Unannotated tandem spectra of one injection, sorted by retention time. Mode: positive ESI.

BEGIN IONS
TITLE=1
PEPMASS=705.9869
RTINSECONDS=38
245.908 8
249.156 7
288.934 12
368.755 8
376.952 8
415.896 7
437.977 7
457.987 9
544.773 9
583.015 9
602.017 15
607.901 8
609.121 8
643.951 9
644.003 100
645.028 19
685.976 9
705.983 20
END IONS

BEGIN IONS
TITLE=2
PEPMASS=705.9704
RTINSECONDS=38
84.077 9
243.922 7
327.968 7
406.833 8
460.924 9
480.867 8
483.812 7
544.964 8
561.137 8
562.012 8
573.646 7
602.019 21
629.728 7
644.012 100
644.719 9
645.022 16
669.398 8
686.987 13
END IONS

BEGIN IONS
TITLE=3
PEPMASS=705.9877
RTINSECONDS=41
329.950 8
372.972 11
449.918 8
457.009 10
460.823 8
495.094 8
519.998 8
582.016 9
601.896 7
602.017 14
622.037 10
643.956 15
644.008 100
644.997 7
653.012 7
666.010 9
678.751 9
685.982 8
END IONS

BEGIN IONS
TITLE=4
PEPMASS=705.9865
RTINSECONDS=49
84.909 9
105.901 6
267.186 4
270.913 4
310.944 4
329.956 4
420.788 4
517.979 4
518.961 5
540.017 5
585.011 4
602.033 6
602.915 4
644.008 100
645.024 13
677.984 4
685.944 6
705.991 25
END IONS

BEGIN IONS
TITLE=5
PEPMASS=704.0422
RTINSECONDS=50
80.945 6
87.092 8
143.969 6
342.673 8
356.996 9
448.024 7
464.879 9
564.590 8
583.432 8
595.385 6
602.026 11
607.786 9
643.852 8
644.011 100
644.953 7
645.014 6
646.012 17
685.998 10
END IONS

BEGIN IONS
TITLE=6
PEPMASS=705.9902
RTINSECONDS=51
143.977 5
160.818 5
173.886 6
250.938 5
286.940 5
332.225 4
413.049 5
426.789 5
508.820 6
537.639 5
581.992 6
602.017 26
615.986 4
644.013 100
644.997 6
648.727 6
658.069 6
705.981 35
END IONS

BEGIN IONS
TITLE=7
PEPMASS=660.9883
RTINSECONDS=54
90.950 29
197.984 42
209.184 29
236.991 44
276.846 29
328.782 29
333.869 32
352.972 47
381.839 38
391.881 34
476.890 29
486.746 36
537.879 37
571.894 32
588.852 48
633.740 34
659.087 29
660.981 100
END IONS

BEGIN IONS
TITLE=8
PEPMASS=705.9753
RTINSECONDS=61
83.022 6
118.128 5
126.050 4
168.202 4
393.971 4
405.811 4
557.976 5
581.967 7
582.013 4
591.394 4
602.012 10
622.886 5
644.013 100
645.007 10
646.019 4
659.136 4
671.312 4
677.993 4
END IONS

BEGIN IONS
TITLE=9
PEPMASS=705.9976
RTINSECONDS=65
82.944 5
84.055 5
124.992 8
147.946 5
229.973 7
296.948 8
306.102 5
372.772 5
485.371 8
573.974 12
581.999 6
584.027 7
602.022 16
620.792 5
644.013 100
645.011 21
646.019 5
660.924 5
END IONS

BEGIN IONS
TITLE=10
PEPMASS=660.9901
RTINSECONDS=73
238.096 42
290.925 36
301.860 36
378.069 59
381.218 32
469.803 42
470.824 37
491.767 34
507.335 39
525.420 36
537.996 44
562.582 42
573.850 39
581.235 36
589.232 37
640.998 27
643.943 36
660.990 100
END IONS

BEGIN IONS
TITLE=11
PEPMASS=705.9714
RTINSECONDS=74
188.997 7
270.997 5
316.924 5
332.955 9
408.760 5
417.789 5
455.826 5
456.788 5
518.006 8
570.852 5
602.042 5
603.032 8
644.011 100
645.017 29
645.960 5
673.022 5
677.334 6
705.973 23
END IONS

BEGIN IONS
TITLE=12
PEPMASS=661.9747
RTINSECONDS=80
160.874 6
162.095 6
311.949 7
344.861 6
350.907 5
395.942 12
439.138 9
448.773 5
455.992 9
462.776 10
539.992 7
592.393 7
599.766 10
616.790 6
622.017 8
641.003 9
659.989 100
661.968 14
END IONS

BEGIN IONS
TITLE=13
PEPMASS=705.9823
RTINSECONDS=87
269.931 9
270.907 9
271.151 8
346.867 7
359.880 6
393.971 6
399.936 7
434.804 7
493.712 6
573.960 7
602.016 7
644.008 100
644.961 6
645.008 10
646.006 6
665.964 6
666.848 8
705.985 56
END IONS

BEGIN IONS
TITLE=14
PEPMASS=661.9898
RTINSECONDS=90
251.038 9
251.166 9
282.919 9
290.920 11
294.790 7
332.849 8
380.833 6
387.392 7
406.046 7
452.828 7
483.128 11
493.026 7
568.214 9
599.821 9
622.039 22
650.017 15
659.000 7
659.984 100
END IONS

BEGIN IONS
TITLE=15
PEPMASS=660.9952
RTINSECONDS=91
159.916 53
196.090 53
272.834 53
366.872 82
473.933 53
534.364 70
541.730 100
622.019 47
629.534 53
END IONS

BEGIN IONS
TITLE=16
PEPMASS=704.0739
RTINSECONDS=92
83.020 5
194.946 5
198.068 7
206.969 6
227.960 5
229.915 5
268.878 5
290.969 7
415.874 6
491.177 5
518.961 5
568.998 5
581.383 4
626.223 5
643.795 5
644.010 100
645.023 15
685.995 5
END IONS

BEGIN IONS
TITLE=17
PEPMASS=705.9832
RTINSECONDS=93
235.113 6
318.821 4
331.948 4
393.958 5
447.180 4
529.965 3
540.817 4
560.053 4
582.012 7
584.039 3
602.066 5
622.031 3
641.010 4
643.935 4
644.011 100
645.019 19
685.979 5
705.985 38
END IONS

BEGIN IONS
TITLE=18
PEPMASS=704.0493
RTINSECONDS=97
102.971 8
309.956 9
330.923 9
388.771 7
414.891 9
436.997 8
437.971 7
458.868 10
508.189 7
514.811 12
582.013 13
582.544 7
582.856 7
602.023 21
622.052 11
644.010 100
645.018 15
646.025 13
END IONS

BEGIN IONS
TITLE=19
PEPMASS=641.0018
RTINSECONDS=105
112.067 21
125.993 21
180.200 21
355.953 31
377.837 37
426.793 23
455.982 22
465.272 22
483.995 28
490.239 22
508.929 32
535.316 43
568.335 28
578.569 28
596.262 26
605.798 23
633.468 30
641.007 100
END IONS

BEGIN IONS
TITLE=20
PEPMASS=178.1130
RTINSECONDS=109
91.053 30
119.050 100
120.899 25
124.877 18
129.044 33
131.008 26
149.007 22
158.970 21
159.004 32
159.141 16
166.021 23
END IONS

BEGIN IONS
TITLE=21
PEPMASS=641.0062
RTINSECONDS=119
78.903 26
150.159 26
160.171 26
173.943 26
206.843 27
217.913 27
248.015 45
340.824 29
373.967 54
435.987 44
459.377 27
504.069 50
518.928 29
554.738 27
602.017 50
625.969 27
638.738 35
641.012 100
END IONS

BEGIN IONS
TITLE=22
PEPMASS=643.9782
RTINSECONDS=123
100.087 27
164.931 60
202.961 28
228.975 32
260.972 35
281.054 27
281.233 43
296.929 39
344.913 30
367.788 37
372.804 37
386.849 32
468.154 49
553.961 46
566.920 29
602.020 100
641.003 76
641.504 32
END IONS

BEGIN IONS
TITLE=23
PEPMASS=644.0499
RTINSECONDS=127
118.135 26
157.015 23
227.090 24
231.909 21
291.191 21
329.243 35
347.907 24
352.018 24
360.915 22
414.777 26
426.808 22
436.951 21
473.988 25
546.097 21
562.014 22
565.548 24
585.048 24
640.992 100
END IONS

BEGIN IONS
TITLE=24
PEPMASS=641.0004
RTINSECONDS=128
158.970 48
250.035 32
309.945 24
314.030 27
384.885 26
400.196 35
466.765 35
483.764 25
486.790 49
486.856 31
493.947 34
517.895 26
520.809 30
540.019 48
567.850 43
590.758 47
602.027 83
641.000 100
END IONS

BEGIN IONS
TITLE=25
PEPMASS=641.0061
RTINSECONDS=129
121.948 55
196.790 50
231.992 50
291.902 55
331.955 52
351.965 64
391.070 50
416.877 86
435.267 86
455.995 55
501.519 60
535.757 64
561.942 88
571.389 100
578.210 60
580.941 88
602.036 100
622.813 62
END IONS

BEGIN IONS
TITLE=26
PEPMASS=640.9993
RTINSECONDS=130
170.832 35
183.968 47
225.871 47
267.038 78
304.148 35
357.236 37
432.916 35
434.775 40
462.870 52
495.831 45
510.451 35
516.137 33
539.999 33
566.967 40
587.627 35
597.960 47
602.023 100
631.550 35
END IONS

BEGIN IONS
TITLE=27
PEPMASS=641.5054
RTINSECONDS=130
130.119 30
206.971 30
309.950 32
331.222 31
364.157 31
365.788 28
371.969 45
393.070 39
403.954 37
465.781 35
502.985 32
542.990 42
554.904 30
564.868 41
579.136 34
602.025 100
603.030 38
605.556 39
END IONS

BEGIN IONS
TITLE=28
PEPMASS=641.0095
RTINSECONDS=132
248.990 22
267.985 14
289.981 16
296.060 19
303.782 17
306.994 36
343.806 14
348.075 15
483.327 16
492.211 14
525.564 16
526.888 17
526.968 14
562.025 29
602.021 42
610.119 16
617.967 17
641.011 100
END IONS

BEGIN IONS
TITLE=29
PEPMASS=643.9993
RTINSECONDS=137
303.279 5
415.941 4
480.437 4
533.185 8
543.861 5
550.950 6
556.831 5
575.712 5
601.074 4
602.027 33
603.015 5
605.463 6
622.019 6
623.407 5
641.006 16
641.489 9
642.464 5
644.008 100
END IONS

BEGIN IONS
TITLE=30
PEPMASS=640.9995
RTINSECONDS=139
180.954 14
210.885 14
272.880 19
290.934 17
304.975 19
310.850 24
319.953 14
350.948 19
433.441 16
435.982 21
437.997 17
511.348 15
512.663 15
521.992 17
581.832 16
602.043 37
610.406 25
641.008 100
END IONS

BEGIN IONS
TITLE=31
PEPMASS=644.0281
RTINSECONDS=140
210.924 63
270.988 58
310.909 55
323.024 50
354.873 66
386.855 53
444.792 61
459.008 84
538.768 63
559.957 66
570.902 55
582.017 63
584.077 74
601.960 100
603.040 53
620.734 61
630.994 66
641.014 95
END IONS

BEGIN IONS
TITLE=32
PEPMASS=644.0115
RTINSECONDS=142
83.046 5
228.080 4
295.971 5
302.940 5
373.947 4
412.850 5
419.041 5
461.768 5
464.922 4
466.807 6
564.789 5
594.004 4
602.024 9
629.747 5
641.014 11
641.493 6
642.451 4
644.013 100
END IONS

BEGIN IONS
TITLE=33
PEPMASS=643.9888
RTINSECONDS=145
290.935 25
331.945 25
343.965 29
415.974 43
427.815 27
464.514 31
488.444 26
562.031 28
592.520 31
602.009 61
617.961 33
622.022 25
637.974 30
640.515 32
640.997 100
641.212 36
641.501 42
642.001 43
END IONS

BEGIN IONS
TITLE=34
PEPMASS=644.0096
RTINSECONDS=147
84.054 4
125.052 4
125.991 4
212.899 4
286.994 6
296.886 4
311.947 5
340.821 4
406.827 5
456.998 4
464.386 4
551.876 4
602.029 9
622.043 4
641.002 20
641.504 15
642.003 4
644.010 100
END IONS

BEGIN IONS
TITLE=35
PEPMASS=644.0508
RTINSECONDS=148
111.081 26
139.159 18
234.845 30
335.228 18
422.142 22
423.939 29
438.768 21
447.837 23
491.372 28
539.944 25
584.968 23
585.814 24
601.368 19
602.008 43
602.049 35
603.953 34
641.003 100
641.843 23
END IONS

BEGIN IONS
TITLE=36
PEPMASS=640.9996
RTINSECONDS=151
191.963 100
262.960 72
272.939 50
288.931 61
313.844 58
347.107 58
352.941 47
385.162 50
393.110 67
430.677 44
480.888 81
522.893 94
559.332 58
561.999 47
582.024 50
602.030 92
604.024 56
END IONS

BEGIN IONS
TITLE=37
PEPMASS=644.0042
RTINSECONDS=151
147.939 21
183.070 22
317.178 43
340.876 25
349.012 30
375.934 22
408.154 21
464.932 23
489.849 22
526.900 23
552.868 25
600.078 23
602.015 38
603.036 23
626.986 26
640.951 37
640.998 100
641.531 35
END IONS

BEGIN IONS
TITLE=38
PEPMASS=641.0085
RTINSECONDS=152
120.891 25
229.005 28
230.068 25
230.913 26
239.076 26
245.945 25
256.957 26
415.839 26
455.744 27
482.176 32
492.903 25
518.002 98
521.110 28
543.770 32
602.024 74
602.062 44
617.894 35
641.014 100
END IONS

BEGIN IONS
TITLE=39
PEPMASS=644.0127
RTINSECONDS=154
172.953 9
210.905 9
244.092 9
274.933 7
300.193 8
307.960 10
328.066 7
488.540 7
495.929 9
514.804 7
561.984 9
566.862 11
588.380 11
602.024 29
637.973 7
641.016 18
641.505 19
644.007 100
END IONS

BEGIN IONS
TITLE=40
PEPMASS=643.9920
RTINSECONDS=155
214.985 17
215.967 18
235.089 16
236.067 17
289.969 15
417.171 18
449.898 18
465.419 26
507.499 20
534.948 23
557.205 14
561.995 14
587.108 25
602.016 41
602.053 30
603.036 19
641.006 100
641.499 18
END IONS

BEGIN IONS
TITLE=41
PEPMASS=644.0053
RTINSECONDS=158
244.146 6
248.029 6
290.931 9
403.763 6
415.719 8
510.022 8
511.298 7
521.631 7
526.580 10
558.883 7
576.157 12
592.484 9
602.022 18
603.007 7
641.003 51
641.250 8
641.519 10
644.012 100
END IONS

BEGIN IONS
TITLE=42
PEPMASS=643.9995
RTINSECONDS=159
180.978 12
250.969 12
356.738 16
358.952 10
500.175 15
514.834 14
558.800 11
562.004 13
565.513 12
570.857 13
572.838 12
595.586 11
597.964 10
602.022 27
610.796 10
638.986 10
641.010 100
641.505 29
END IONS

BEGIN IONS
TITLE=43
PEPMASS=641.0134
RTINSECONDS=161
162.104 17
188.918 13
191.066 21
232.899 23
329.985 17
330.873 15
358.017 17
381.333 17
430.860 13
474.856 13
498.146 14
553.172 16
562.038 14
583.910 17
601.025 14
602.013 28
639.195 15
641.004 100
END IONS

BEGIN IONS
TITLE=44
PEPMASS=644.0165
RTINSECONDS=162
167.938 3
308.770 3
430.381 4
437.981 3
444.722 3
474.916 3
476.005 4
485.074 3
497.174 3
503.856 2
520.943 3
521.222 3
599.216 3
602.021 11
603.044 4
641.006 12
641.508 6
644.012 100
END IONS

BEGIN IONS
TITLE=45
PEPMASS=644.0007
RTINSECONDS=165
103.967 3
200.199 3
244.919 3
289.270 3
300.951 3
322.211 3
362.882 3
391.968 4
419.963 3
477.984 3
486.813 3
517.951 3
568.747 4
602.016 12
603.010 3
641.013 17
641.507 5
644.009 100
END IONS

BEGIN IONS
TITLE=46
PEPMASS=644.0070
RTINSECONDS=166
156.995 3
414.037 4
450.897 4
499.982 3
518.007 4
540.003 4
542.016 6
582.024 4
595.244 3
595.361 4
597.476 4
601.874 4
602.015 8
622.045 4
633.675 4
641.004 12
642.004 6
644.010 100
END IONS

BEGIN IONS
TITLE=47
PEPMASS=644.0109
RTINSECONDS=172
142.947 6
198.139 7
271.806 7
297.983 10
300.885 8
311.951 8
351.213 6
442.954 8
442.993 7
465.115 7
552.332 11
600.810 6
602.016 14
607.172 6
640.888 9
641.000 13
641.525 10
644.014 100
END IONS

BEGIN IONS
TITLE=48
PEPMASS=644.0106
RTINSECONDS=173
227.096 8
228.932 9
275.116 8
275.140 7
285.018 7
325.866 8
328.996 7
380.466 8
382.793 7
422.912 8
540.017 7
582.006 8
602.019 24
622.026 16
637.956 9
640.995 14
641.489 9
644.012 100
END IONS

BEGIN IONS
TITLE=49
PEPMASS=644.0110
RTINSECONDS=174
159.021 4
169.008 9
193.893 4
236.203 4
247.933 7
319.035 5
340.228 5
351.717 4
489.785 5
496.037 7
518.000 7
530.772 6
539.033 8
582.009 6
602.030 17
641.006 24
641.493 9
644.006 100
END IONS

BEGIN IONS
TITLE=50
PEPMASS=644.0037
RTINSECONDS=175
164.923 5
329.951 4
351.324 7
352.023 5
433.992 4
436.855 4
456.212 6
467.066 5
488.675 5
497.993 5
539.999 4
601.112 4
602.006 9
605.057 5
624.778 4
641.003 13
641.499 12
644.010 100
END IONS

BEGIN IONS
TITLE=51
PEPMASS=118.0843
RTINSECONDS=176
105.516 7
118.086 100
END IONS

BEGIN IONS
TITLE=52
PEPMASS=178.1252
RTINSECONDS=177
91.055 100
119.049 86
131.002 49
159.824 56
168.964 46
172.950 37
END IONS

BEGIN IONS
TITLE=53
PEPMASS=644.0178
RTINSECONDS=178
230.130 6
318.978 5
337.095 4
349.693 6
364.787 5
365.153 9
453.729 5
509.048 5
538.012 7
572.960 10
591.886 6
593.062 6
602.019 7
618.880 5
624.611 5
640.994 13
641.514 9
644.009 100
END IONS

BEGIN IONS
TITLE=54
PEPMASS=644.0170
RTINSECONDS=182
109.885 19
128.048 21
167.937 22
208.853 31
227.923 25
272.938 17
407.849 19
492.805 19
502.045 21
526.987 24
543.095 39
565.810 18
601.064 21
602.024 43
605.121 22
619.033 22
640.997 100
641.516 36
END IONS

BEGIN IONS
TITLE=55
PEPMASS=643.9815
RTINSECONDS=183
139.057 52
147.994 37
168.977 48
185.961 50
241.960 39
244.927 43
334.015 48
477.770 43
493.709 45
520.014 39
560.937 43
582.020 45
597.038 62
602.014 54
602.913 41
605.011 46
641.491 39
641.990 100
END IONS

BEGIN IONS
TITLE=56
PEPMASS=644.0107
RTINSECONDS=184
153.056 9
232.103 5
273.082 7
275.127 5
327.078 5
340.825 6
370.817 6
374.860 6
532.074 8
540.018 7
577.142 10
602.036 18
622.860 7
641.009 23
641.511 15
641.766 5
642.256 6
644.005 100
END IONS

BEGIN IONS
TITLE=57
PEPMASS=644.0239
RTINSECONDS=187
196.938 6
238.975 5
268.997 5
344.017 5
381.074 7
390.366 6
397.239 6
441.767 6
455.989 7
478.891 5
503.174 8
518.004 6
522.948 7
602.016 27
630.063 8
630.810 6
641.000 6
644.015 100
END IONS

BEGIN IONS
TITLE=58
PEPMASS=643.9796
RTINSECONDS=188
120.051 49
237.007 43
250.042 78
399.210 37
418.943 37
434.007 41
437.025 38
456.976 37
525.255 40
526.828 43
538.020 38
550.945 65
556.799 37
602.028 99
604.473 49
618.977 54
620.259 62
641.004 100
END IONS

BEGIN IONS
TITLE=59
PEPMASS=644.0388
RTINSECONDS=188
261.913 56
267.934 46
297.986 67
298.890 52
307.949 65
318.993 67
336.988 48
345.007 46
393.969 50
403.923 73
497.053 62
540.011 100
551.771 54
603.020 44
605.254 46
615.107 58
640.991 94
641.516 83
END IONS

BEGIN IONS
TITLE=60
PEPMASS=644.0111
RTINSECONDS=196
173.048 8
229.915 7
252.029 8
297.868 11
305.175 8
318.865 10
322.932 8
329.103 8
442.387 9
456.969 7
497.371 9
505.228 7
523.016 8
577.803 7
602.006 14
623.218 7
641.038 13
644.012 100
END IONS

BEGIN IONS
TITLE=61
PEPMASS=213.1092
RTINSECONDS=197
84.960 6
131.925 7
149.047 8
162.005 12
188.934 6
190.999 6
195.125 13
203.877 8
213.108 100
END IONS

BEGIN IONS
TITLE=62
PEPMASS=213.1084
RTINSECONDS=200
135.115 5
143.999 8
153.087 8
162.010 5
170.984 11
172.955 4
177.124 9
188.918 5
194.063 7
194.112 6
195.102 4
202.144 9
213.107 100
END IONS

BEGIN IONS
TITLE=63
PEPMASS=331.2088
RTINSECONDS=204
84.960 3
139.071 2
167.807 2
189.886 2
192.882 3
202.952 3
206.997 2
215.110 3
219.079 5
227.208 2
236.943 3
257.997 3
275.093 2
310.004 2
311.193 2
317.706 2
329.190 11
331.210 100
END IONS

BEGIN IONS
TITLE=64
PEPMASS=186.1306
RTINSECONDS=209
75.026 9
77.006 7
84.958 6
90.946 5
107.086 7
115.055 7
117.981 8
127.093 6
143.935 10
145.104 15
153.089 8
153.952 6
161.105 9
163.115 100
163.936 9
164.117 7
170.996 8
181.123 37
END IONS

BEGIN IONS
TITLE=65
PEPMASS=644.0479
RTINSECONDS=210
101.966 51
161.895 51
168.938 59
333.052 78
351.008 83
372.072 100
409.064 51
449.918 51
458.037 59
473.158 61
541.794 68
560.527 51
580.785 85
582.013 85
589.570 68
641.013 85
641.496 63
642.185 54
END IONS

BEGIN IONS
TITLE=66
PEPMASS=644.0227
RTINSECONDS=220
106.043 32
200.895 50
270.178 33
293.682 42
294.964 41
328.832 41
452.133 38
490.000 50
491.372 68
502.009 33
511.951 35
534.961 47
566.013 33
572.902 42
602.032 67
618.893 35
640.996 100
641.503 41
END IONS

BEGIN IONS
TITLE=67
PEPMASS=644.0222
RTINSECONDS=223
83.040 8
93.035 6
321.013 7
334.038 6
352.847 8
395.022 6
459.969 8
476.017 11
488.900 8
497.025 9
521.431 8
561.710 6
572.413 6
576.792 9
577.186 7
601.990 6
617.014 6
644.016 100
END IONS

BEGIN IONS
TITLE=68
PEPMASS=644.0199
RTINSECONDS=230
131.084 6
132.010 4
146.026 7
297.010 5
354.166 5
371.335 6
398.979 6
448.141 5
455.979 5
479.222 5
555.508 9
582.033 6
585.344 7
599.995 5
601.780 6
622.033 6
640.994 11
644.012 100
END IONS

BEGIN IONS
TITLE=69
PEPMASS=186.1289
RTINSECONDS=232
75.024 7
93.035 9
107.046 6
127.092 17
127.830 5
135.080 5
144.979 5
144.998 9
145.103 32
152.025 5
163.092 5
163.114 100
163.937 5
181.124 35
181.226 5
181.979 7
182.127 6
186.129 49
END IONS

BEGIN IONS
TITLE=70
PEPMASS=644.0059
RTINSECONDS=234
98.067 12
236.142 12
240.984 9
258.134 9
278.878 11
284.830 12
297.054 11
325.214 10
404.932 11
472.072 11
531.355 10
548.425 11
578.867 11
602.021 18
611.473 10
622.006 12
641.003 31
644.013 100
END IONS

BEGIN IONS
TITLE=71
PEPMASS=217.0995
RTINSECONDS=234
93.037 11
143.082 6
151.086 8
157.890 6
166.949 7
169.943 6
182.161 7
184.961 6
194.038 8
195.120 13
217.103 100
END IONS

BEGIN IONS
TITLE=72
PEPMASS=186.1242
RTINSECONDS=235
77.002 7
103.055 12
117.977 5
125.035 11
127.087 9
143.963 7
145.105 7
158.822 6
163.114 100
181.126 47
186.124 10
END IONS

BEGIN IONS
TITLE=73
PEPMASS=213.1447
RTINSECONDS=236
82.064 5
107.069 6
152.109 7
167.036 9
172.951 7
195.112 7
213.146 100
END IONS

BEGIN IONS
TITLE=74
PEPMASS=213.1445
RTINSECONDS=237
80.945 10
131.928 5
143.997 7
147.937 6
150.901 8
192.907 6
213.146 100
END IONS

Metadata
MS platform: maXis
Study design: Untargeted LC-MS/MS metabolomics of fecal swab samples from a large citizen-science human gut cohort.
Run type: blank
Data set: AmericanGut3K dataset
